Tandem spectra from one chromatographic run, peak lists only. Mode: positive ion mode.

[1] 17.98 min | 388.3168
255.2340 / 18, 256.1093 / 10, 265.9875 / 7, 267.1873 / 7, 269.2658 / 53, 287.1130 / 10, 303.2195 / 36, 312.3443 / 10, 325.2318 / 12, 328.1969 / 10, 332.1622 / 21, 343.3682 / 29, 370.2771 / 59, 371.2899 / 100

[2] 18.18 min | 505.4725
100.9998 / 5, 128.9537 / 10, 206.9756 / 6, 222.8952 / 5, 241.2896 / 5, 276.2031 / 6, 360.6961 / 5, 363.2902 / 13, 364.2926 / 100, 387.6718 / 5, 431.5076 / 6, 432.2381 / 7, 447.9221 / 5, 473.2196 / 5

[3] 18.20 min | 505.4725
261.2748 / 14, 278.2900 / 57, 363.2979 / 12, 364.3510 / 100, 487.4705 / 20, 488.3544 / 17

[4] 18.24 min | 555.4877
177.1125 / 6, 243.1296 / 19, 261.1957 / 39, 278.2205 / 100, 327.3009 / 7, 328.2041 / 14, 329.2200 / 7, 415.3429 / 29, 481.3313 / 8, 497.4629 / 7, 537.3280 / 26, 538.3422 / 16, 539.5237 / 17, 547.0165 / 12

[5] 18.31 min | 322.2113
137.1099 / 11, 194.2104 / 8, 202.1537 / 10, 211.0556 / 8, 231.2374 / 9, 262.2326 / 10, 263.2897 / 27, 264.3071 / 8, 269.2635 / 7, 287.3119 / 33, 290.2907 / 8, 295.2842 / 7, 304.3458 / 100, 305.2759 / 77

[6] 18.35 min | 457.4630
91.8611 / 5, 113.0770 / 5, 228.2323 / 47, 229.2356 / 100, 230.2390 / 52, 231.1639 / 5, 304.1374 / 5, 323.0800 / 5, 325.1541 / 4, 372.1417 / 8, 400.3848 / 4, 444.9674 / 6

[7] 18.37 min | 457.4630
228.2257 / 56, 229.2183 / 100, 230.2352 / 56

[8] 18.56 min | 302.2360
187.1402 / 4, 201.1340 / 3, 267.1942 / 23, 285.2247 / 100

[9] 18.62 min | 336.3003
137.1653 / 25, 152.0633 / 15, 178.0868 / 14, 180.1852 / 24, 210.1952 / 17, 249.1779 / 13, 252.1402 / 12, 263.2126 / 11, 280.1960 / 26, 295.1322 / 60, 301.2519 / 21, 308.1378 / 14, 318.3329 / 81, 319.3237 / 100

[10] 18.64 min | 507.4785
279.2187 / 35, 321.3316 / 27, 375.3316 / 18, 419.3492 / 21, 421.3210 / 23, 422.3853 / 69, 447.5094 / 31, 448.2570 / 18, 463.4846 / 33, 471.2769 / 18, 472.2937 / 18, 489.4073 / 100, 490.4061 / 40, 498.6874 / 22

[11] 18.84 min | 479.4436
250.2045 / 34, 251.1739 / 75, 252.1967 / 50, 273.0462 / 4, 278.2281 / 5, 367.2573 / 4, 419.3139 / 28, 420.2713 / 100, 421.3053 / 20, 461.4934 / 19, 462.4308 / 8

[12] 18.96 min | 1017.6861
478.4041 / 15, 496.3619 / 100, 504.5056 / 10, 510.4048 / 13, 522.3778 / 93, 536.5066 / 6, 625.5339 / 30, 679.5406 / 7, 767.5518 / 4

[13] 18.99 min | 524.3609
184.0735 / 100, 185.0770 / 23, 186.0778 / 16

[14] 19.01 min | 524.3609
183.9655 / 100, 185.0479 / 22, 185.9814 / 17, 273.1657 / 5, 274.0884 / 3, 504.4085 / 3, 506.3803 / 85

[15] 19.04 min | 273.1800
92.9329 / 1, 93.0879 / 1, 135.0808 / 2, 189.1279 / 2, 203.1440 / 4, 217.1236 / 1, 217.1581 / 2, 225.9205 / 1, 243.0896 / 1, 253.2597 / 1, 260.2206 / 1, 273.1811 / 100

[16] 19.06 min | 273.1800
131.1020 / 11, 133.0722 / 12, 149.1526 / 26, 151.1461 / 14, 157.1134 / 12, 173.1956 / 26, 189.1728 / 15, 203.1363 / 43, 215.1393 / 16, 217.1340 / 89, 231.2846 / 15, 241.1794 / 15, 255.2837 / 100, 264.7494 / 14

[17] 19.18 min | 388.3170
123.1171 / 10, 189.2408 / 11, 207.1854 / 8, 227.2582 / 8, 249.3020 / 10, 273.0982 / 8, 293.2747 / 8, 300.2839 / 10, 325.3875 / 8, 342.2740 / 15, 343.1776 / 10, 370.4217 / 50, 371.3836 / 100, 372.4354 / 10

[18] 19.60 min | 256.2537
219.2194 / 6, 220.2146 / 9, 221.2271 / 46, 238.2456 / 14, 239.2459 / 100

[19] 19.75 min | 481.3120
228.2033 / 11, 254.2217 / 28, 339.3300 / 14, 340.3041 / 100, 463.3457 / 13

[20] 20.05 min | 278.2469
90.0856 / 5, 95.0853 / 11, 109.1009 / 13, 121.1005 / 10, 123.1166 / 16, 135.1172 / 6, 137.1326 / 9, 149.1317 / 10, 163.1475 / 10, 177.1639 / 12, 243.2108 / 54, 254.0119 / 6, 261.2216 / 100

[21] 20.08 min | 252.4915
114.1139 / 5, 147.1464 / 5, 192.9703 / 9, 195.0803 / 6, 207.2601 / 3, 210.9646 / 14, 217.1949 / 38, 235.1488 / 100, 236.2835 / 5

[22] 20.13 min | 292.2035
95.0854 / 21, 109.1004 / 24, 128.9535 / 60, 158.9169 / 14, 258.0883 / 14, 274.2166 / 18, 290.1791 / 100

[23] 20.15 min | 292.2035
142.0828 / 12, 149.1773 / 7, 156.1293 / 16, 165.0717 / 9, 170.0927 / 15, 179.1072 / 10, 208.1947 / 7, 223.2648 / 6, 229.2468 / 7, 235.1609 / 6, 236.1539 / 16, 257.2633 / 32, 274.2427 / 49, 275.3024 / 100

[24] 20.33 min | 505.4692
128.9536 / 43, 184.0732 / 100, 198.9739 / 39, 220.9532 / 24, 264.2293 / 30

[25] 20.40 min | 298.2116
109.0948 / 4, 124.9978 / 3, 220.2383 / 6, 221.2671 / 5, 239.3009 / 21, 253.2205 / 10, 262.2470 / 4, 263.2697 / 18, 280.2951 / 100, 281.2487 / 29, 282.1667 / 12

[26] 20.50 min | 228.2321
88.1166 / 72, 97.1039 / 6, 102.0724 / 100, 111.0454 / 15, 116.1163 / 80, 130.0853 / 20, 149.1736 / 17, 154.0754 / 9, 158.1486 / 15, 164.8924 / 17, 192.2393 / 10, 193.1979 / 65, 200.1288 / 21, 210.2145 / 32

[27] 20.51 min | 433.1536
215.0759 / 12, 222.9678 / 6, 244.9243 / 8, 271.1688 / 11, 279.0717 / 29, 320.9882 / 26, 335.1363 / 97, 377.0614 / 100, 433.1502 / 15

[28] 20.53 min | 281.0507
109.1165 / 5, 111.0871 / 7, 135.1700 / 5, 150.0635 / 4, 171.1864 / 6, 179.1177 / 5, 203.1187 / 6, 207.1909 / 6, 221.1827 / 8, 235.2886 / 7, 245.2145 / 25, 246.1495 / 24, 263.1649 / 100, 264.1802 / 61

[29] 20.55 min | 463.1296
151.0657 / 7, 209.1685 / 8, 255.2052 / 22, 312.3388 / 5, 361.3163 / 7, 389.3054 / 6, 403.4046 / 21, 405.3878 / 11, 419.3496 / 12, 420.3564 / 22, 427.4544 / 6, 444.4683 / 28, 445.4013 / 100, 446.2441 / 65

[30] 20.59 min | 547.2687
220.9102 / 16, 293.2048 / 21, 313.1869 / 6, 462.2617 / 15, 465.2889 / 10, 487.4871 / 16, 489.4759 / 7, 490.2561 / 21, 491.2982 / 79, 501.6963 / 6, 504.3192 / 9, 517.9639 / 7, 529.4484 / 100, 530.5413 / 32

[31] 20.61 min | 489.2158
117.0099 / 5, 147.0207 / 15, 165.0315 / 3, 321.0288 / 60, 377.0914 / 100, 433.1541 / 41, 489.2168 / 72

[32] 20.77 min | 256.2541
219.2068 / 6, 220.1988 / 5, 221.2285 / 50, 238.2465 / 11, 239.2320 / 100

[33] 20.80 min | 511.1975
104.1067 / 5, 184.0732 / 16, 455.1353 / 100, 511.1976 / 52

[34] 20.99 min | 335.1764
122.9994 / 20, 191.1483 / 13, 213.0843 / 12, 215.0781 / 14, 223.1664 / 23, 243.1943 / 48, 261.2692 / 13, 271.2712 / 36, 277.3061 / 11, 279.1538 / 82, 281.3273 / 10, 293.1937 / 14, 299.3744 / 14, 317.3448 / 100

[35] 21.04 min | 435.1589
168.9000 / 17, 184.0248 / 9, 228.8069 / 5, 321.0396 / 5, 322.9944 / 18, 324.9463 / 4, 335.2301 / 10, 337.1906 / 23, 377.2560 / 16, 378.1201 / 29, 379.1281 / 100, 399.3351 / 14, 417.3430 / 41, 418.3560 / 7

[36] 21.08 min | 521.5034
242.2099 / 14, 245.2277 / 5, 263.1734 / 11, 280.2314 / 100, 503.4371 / 5, 504.4781 / 7

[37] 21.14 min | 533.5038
245.2555 / 5, 254.2195 / 52, 263.3074 / 15, 280.2589 / 100, 433.2358 / 5, 474.3703 / 4, 515.4062 / 6, 516.5344 / 4

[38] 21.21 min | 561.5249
245.2498 / 4, 246.1537 / 6, 263.1234 / 8, 264.1870 / 15, 265.1870 / 7, 280.2292 / 51, 281.2233 / 100, 282.2209 / 54

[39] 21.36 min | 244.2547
107.0609 / 8, 119.1140 / 13, 121.1386 / 35, 123.0777 / 13, 133.0600 / 23, 135.1686 / 25, 147.0743 / 48, 149.1574 / 50, 151.1871 / 9, 161.1745 / 89, 175.2178 / 100, 177.2007 / 6, 189.1682 / 60, 203.1348 / 30

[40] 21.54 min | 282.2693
245.2474 / 5, 246.2996 / 5, 247.2764 / 39, 264.2987 / 15, 265.2542 / 100, 265.8622 / 5

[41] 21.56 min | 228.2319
74.0482 / 11, 88.0356 / 100, 102.0998 / 86, 116.1037 / 14, 121.0406 / 13, 127.9843 / 33, 139.0319 / 23, 158.1023 / 20, 168.0575 / 13, 170.0406 / 19, 185.0238 / 27, 186.1954 / 20, 210.2375 / 25, 211.2103 / 85

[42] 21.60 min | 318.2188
205.0851 / 62, 249.9009 / 73, 300.2932 / 100, 316.1984 / 64

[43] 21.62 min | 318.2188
97.0639 / 12, 99.1014 / 18, 107.0049 / 10, 169.0097 / 16, 173.7970 / 11, 216.1815 / 10, 232.2331 / 15, 247.2042 / 20, 261.1829 / 12, 282.3485 / 16, 283.2932 / 18, 286.3053 / 26, 300.2679 / 100, 301.2787 / 81

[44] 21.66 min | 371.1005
116.9679 / 8, 149.0450 / 5, 195.0359 / 31, 266.9990 / 55, 268.9772 / 4, 281.0509 / 10, 285.0096 / 100, 299.0618 / 8, 339.0379 / 4, 355.0699 / 51

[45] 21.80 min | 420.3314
171.0412 / 43, 266.2563 / 10, 403.2409 / 100

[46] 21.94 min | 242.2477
88.0628 / 16, 102.1106 / 15, 110.9880 / 5, 130.1179 / 14, 134.9918 / 8, 144.0825 / 8, 178.2114 / 9, 179.0115 / 16, 189.1709 / 7, 205.1340 / 6, 206.2004 / 28, 207.2221 / 7, 224.1433 / 88, 225.2019 / 100

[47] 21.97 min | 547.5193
245.2144 / 6, 263.3011 / 10, 268.2703 / 39, 280.2647 / 100, 443.3551 / 6, 461.4261 / 4, 529.4781 / 4, 530.4050 / 10

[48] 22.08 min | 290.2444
137.0633 / 7, 149.0225 / 7, 151.1633 / 7, 165.1444 / 9, 169.0832 / 8, 178.1531 / 8, 192.1711 / 9, 220.1832 / 12, 227.0626 / 29, 234.2955 / 8, 255.1643 / 13, 272.3222 / 46, 273.1852 / 75, 290.2475 / 100

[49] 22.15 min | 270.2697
233.2223 / 6, 234.2178 / 7, 235.2299 / 51, 252.2698 / 13, 253.2273 / 100

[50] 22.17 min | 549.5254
246.2809 / 5, 263.2931 / 4, 264.2106 / 17, 265.2278 / 6, 268.2129 / 20, 269.2382 / 37, 270.2135 / 18, 280.2217 / 54, 281.2273 / 100, 282.2291 / 70, 462.4001 / 4, 489.3536 / 5, 531.4014 / 9, 532.5386 / 9

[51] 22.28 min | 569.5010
302.2700 / 21, 361.2762 / 15, 465.3211 / 100, 469.3445 / 25, 471.4033 / 14, 481.3932 / 20, 483.4002 / 98, 484.5035 / 32, 509.4082 / 33, 511.4635 / 26, 519.2365 / 17, 551.4806 / 64, 552.5085 / 63, 553.5989 / 15

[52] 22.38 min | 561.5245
246.2372 / 6, 247.2457 / 3, 264.2222 / 12, 280.2613 / 50, 281.2745 / 100, 282.3114 / 53, 294.3286 / 7, 443.4531 / 6, 461.2589 / 7, 501.4424 / 4, 503.5352 / 4, 526.3597 / 6, 543.6385 / 19, 544.5859 / 22

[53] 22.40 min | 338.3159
87.9921 / 15, 151.0652 / 19, 169.0025 / 11, 188.0666 / 11, 226.1416 / 18, 242.1010 / 12, 254.2534 / 12, 263.0885 / 15, 276.3420 / 12, 279.2044 / 17, 296.3354 / 18, 303.3570 / 51, 320.2789 / 91, 321.3826 / 100

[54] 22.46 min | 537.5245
252.2214 / 3, 268.2141 / 55, 269.2219 / 100, 270.2224 / 56, 519.5536 / 7, 520.2315 / 5

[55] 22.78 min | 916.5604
393.0864 / 7, 525.1801 / 22, 581.2429 / 100, 637.3059 / 31

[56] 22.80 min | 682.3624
393.0862 / 4, 525.1808 / 17, 581.2428 / 100, 637.3058 / 50

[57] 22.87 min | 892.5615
256.2637 / 14, 393.0865 / 6, 525.1806 / 23, 581.2432 / 100, 637.3062 / 33

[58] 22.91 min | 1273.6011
525.2192 / 14, 581.2792 / 42, 637.3305 / 100

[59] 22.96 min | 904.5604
147.1168 / 4, 337.0234 / 18, 393.0862 / 28, 469.1177 / 9, 525.1797 / 51, 581.2426 / 100, 637.3054 / 8

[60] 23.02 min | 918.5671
337.0235 / 3, 393.0865 / 7, 394.0879 / 4, 525.1791 / 11, 526.1835 / 23, 527.1858 / 17, 581.2423 / 43, 582.2457 / 100, 583.2485 / 83, 637.3043 / 9, 638.3085 / 27, 639.3118 / 34

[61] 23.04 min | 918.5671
280.2085 / 7, 281.2310 / 5, 582.3166 / 4, 583.3136 / 4, 637.3874 / 33, 638.3787 / 96, 639.3452 / 100

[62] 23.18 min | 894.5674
256.2631 / 15, 257.2666 / 11, 493.1128 / 33, 525.1809 / 6, 526.1841 / 11, 527.1838 / 8, 581.2429 / 32, 582.2457 / 100, 583.2485 / 85, 637.3049 / 17, 638.3088 / 66, 639.3112 / 80, 659.2878 / 34, 660.2940 / 4

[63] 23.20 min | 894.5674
637.3906 / 25, 638.3798 / 82, 639.3499 / 100

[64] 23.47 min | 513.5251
256.2633 / 58, 257.2669 / 100, 258.2698 / 48

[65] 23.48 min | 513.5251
256.2183 / 51, 257.2101 / 100, 258.2026 / 50

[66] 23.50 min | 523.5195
104.1068 / 35, 184.0733 / 100, 506.3603 / 11

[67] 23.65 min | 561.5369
256.2733 / 14, 271.3088 / 12, 289.2445 / 19, 306.3369 / 100, 352.3631 / 18, 420.4751 / 16, 421.5163 / 11, 434.4032 / 16, 501.5526 / 12, 503.4450 / 75, 525.5922 / 12, 543.4380 / 40, 544.4238 / 27, 545.2543 / 15

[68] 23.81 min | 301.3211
132.1104 / 51, 283.2080 / 55, 283.2822 / 100

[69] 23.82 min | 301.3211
135.0005 / 9, 149.0753 / 18, 217.2190 / 8, 227.1958 / 16, 231.2824 / 8, 233.2818 / 7, 241.2147 / 14, 243.1772 / 14, 245.2605 / 11, 254.2316 / 6, 265.1833 / 6, 273.0707 / 18, 283.3372 / 100, 285.2085 / 21

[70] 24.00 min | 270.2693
111.0138 / 4, 139.1853 / 4, 217.2423 / 8, 227.9401 / 3, 235.2357 / 24, 252.2100 / 22, 253.1947 / 100

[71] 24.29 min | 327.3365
132.9977 / 8, 174.8951 / 18, 209.0970 / 12, 249.2560 / 13, 250.9489 / 100, 253.1996 / 11, 255.1900 / 9, 267.1622 / 14, 282.3439 / 26, 285.2497 / 12, 297.3033 / 8, 299.3527 / 8, 309.2488 / 60, 310.2578 / 16

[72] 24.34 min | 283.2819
247.2276 / 6, 248.2063 / 19, 249.1970 / 50, 266.2105 / 29, 267.2179 / 100

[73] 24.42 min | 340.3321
95.0544 / 10, 109.1297 / 7, 111.0601 / 14, 197.1018 / 11, 214.0888 / 7, 266.2537 / 7, 267.2639 / 46, 280.3053 / 26, 284.1915 / 23, 298.2523 / 51, 309.3364 / 14, 310.3805 / 8, 322.3636 / 100, 323.3239 / 27

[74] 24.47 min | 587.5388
271.2566 / 9, 282.2495 / 57, 289.3058 / 17, 304.2870 / 8, 306.2506 / 100, 370.3370 / 13, 446.7333 / 34, 447.6877 / 9, 475.5147 / 8, 489.2670 / 10, 527.4039 / 15, 545.3839 / 8, 569.5850 / 54, 570.5074 / 46

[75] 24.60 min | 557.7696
311.2514 / 22, 387.4549 / 19, 411.4314 / 38, 416.2190 / 40, 417.0963 / 73, 418.2397 / 25, 430.2980 / 24, 497.3083 / 43, 515.3651 / 30, 521.8083 / 19, 522.5383 / 34, 539.4637 / 66, 540.4700 / 100, 541.3457 / 44

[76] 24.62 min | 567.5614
267.2740 / 5, 268.2843 / 4, 282.2859 / 24, 283.2685 / 58, 284.2983 / 100, 285.2593 / 61, 286.3138 / 26, 423.4654 / 6, 495.5085 / 12, 507.4471 / 8, 531.5750 / 5, 549.5469 / 27, 550.4778 / 5

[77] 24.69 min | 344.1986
88.1125 / 24, 106.1041 / 17, 217.1011 / 43, 245.1621 / 25, 246.1330 / 19, 258.1284 / 27, 259.1391 / 20, 263.3126 / 40, 280.2990 / 54, 283.2428 / 48, 301.2147 / 22, 325.3358 / 18, 326.2446 / 100, 327.2338 / 36

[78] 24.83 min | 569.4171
283.2875 / 6, 285.3053 / 4, 286.3092 / 4, 288.2872 / 100, 323.3450 / 4, 428.4264 / 10, 429.4333 / 7, 479.5005 / 3, 509.4220 / 7, 523.1090 / 5, 527.2724 / 3, 533.3868 / 3, 551.3826 / 18, 552.3522 / 9

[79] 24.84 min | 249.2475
122.1258 / 35, 136.0054 / 96, 137.1103 / 55, 149.1348 / 31, 150.0789 / 100, 151.0384 / 62, 152.0518 / 27, 164.1246 / 57, 165.0720 / 66, 166.1344 / 31, 178.0892 / 39, 179.1847 / 46, 193.1167 / 44, 207.2060 / 28

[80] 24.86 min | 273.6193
123.9972 / 16, 152.0578 / 25, 169.9995 / 9, 176.1250 / 8, 194.0851 / 5, 196.1197 / 4, 197.0897 / 26, 200.1155 / 10, 229.0636 / 24, 231.1220 / 31, 239.1978 / 17, 255.2494 / 100, 257.0352 / 17, 257.8334 / 12

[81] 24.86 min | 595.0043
234.0829 / 6, 245.2265 / 11, 248.0984 / 7, 263.2372 / 23, 264.1811 / 7, 265.2526 / 6, 280.2636 / 18, 282.2792 / 32, 313.2358 / 72, 313.7374 / 16, 344.1927 / 43, 346.2083 / 100, 347.2120 / 11, 362.2034 / 9

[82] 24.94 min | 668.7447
175.7878 / 3, 283.2636 / 7, 313.1190 / 8, 369.1823 / 49, 387.1729 / 3, 475.1369 / 3, 525.5098 / 3, 557.2068 / 26, 613.2682 / 100

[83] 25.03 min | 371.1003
106.0858 / 3, 116.9679 / 5, 149.0448 / 6, 195.0358 / 33, 266.9988 / 59, 268.9770 / 4, 281.0514 / 11, 285.0096 / 100, 299.0615 / 7, 309.2790 / 4, 339.0376 / 3, 355.0698 / 70

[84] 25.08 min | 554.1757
270.2552 / 6, 271.2756 / 15, 272.3375 / 9, 273.2629 / 4, 282.2465 / 10, 283.2404 / 35, 284.2769 / 28, 469.3260 / 3, 535.7543 / 5, 536.4546 / 20, 537.4611 / 100

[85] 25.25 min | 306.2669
135.0014 / 3, 165.1348 / 4, 175.1643 / 6, 179.1355 / 3, 191.1642 / 5, 222.1424 / 5, 271.2432 / 33, 288.2799 / 17, 289.2463 / 100

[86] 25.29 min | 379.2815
151.0087 / 5, 195.1144 / 6, 229.1364 / 12, 291.1689 / 17, 303.1979 / 5, 305.1453 / 5, 319.2190 / 12, 320.2483 / 47, 325.3162 / 22, 333.3672 / 16, 343.4261 / 15, 351.7569 / 8, 361.3255 / 100, 362.2514 / 19

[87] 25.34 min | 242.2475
102.0626 / 9, 136.0467 / 16, 158.1357 / 4, 161.1655 / 6, 170.0928 / 6, 172.1521 / 5, 183.1706 / 13, 188.8679 / 9, 200.1532 / 17, 205.1660 / 15, 207.2229 / 21, 224.2034 / 59, 225.1942 / 100, 226.2053 / 17

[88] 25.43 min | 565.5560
266.3073 / 3, 282.3368 / 53, 283.3159 / 100, 284.3206 / 53

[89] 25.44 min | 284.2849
247.1832 / 5, 248.2276 / 8, 249.2260 / 50, 266.2480 / 13, 267.2456 / 100

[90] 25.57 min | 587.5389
282.2960 / 9, 306.3523 / 18, 446.8684 / 18, 455.4266 / 9, 468.3423 / 11, 502.5276 / 12, 527.4900 / 24, 529.3477 / 10, 530.5891 / 31, 531.3512 / 100, 532.3906 / 26, 568.4303 / 13, 569.6761 / 33, 570.6497 / 22

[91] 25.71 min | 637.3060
353.1875 / 6, 356.2021 / 3, 393.0861 / 8, 525.1786 / 24, 581.2405 / 100

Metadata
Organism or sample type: Homo sapiens
MS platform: LTQ Orbitrap Velos
Preparation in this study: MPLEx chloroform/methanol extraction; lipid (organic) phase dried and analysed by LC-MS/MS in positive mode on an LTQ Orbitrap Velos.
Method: lipidomics, positive mode
Time: 3 hours
Material: Calu-3 2B4 cells
Treatment: icMERS-CoV infection
Dataset: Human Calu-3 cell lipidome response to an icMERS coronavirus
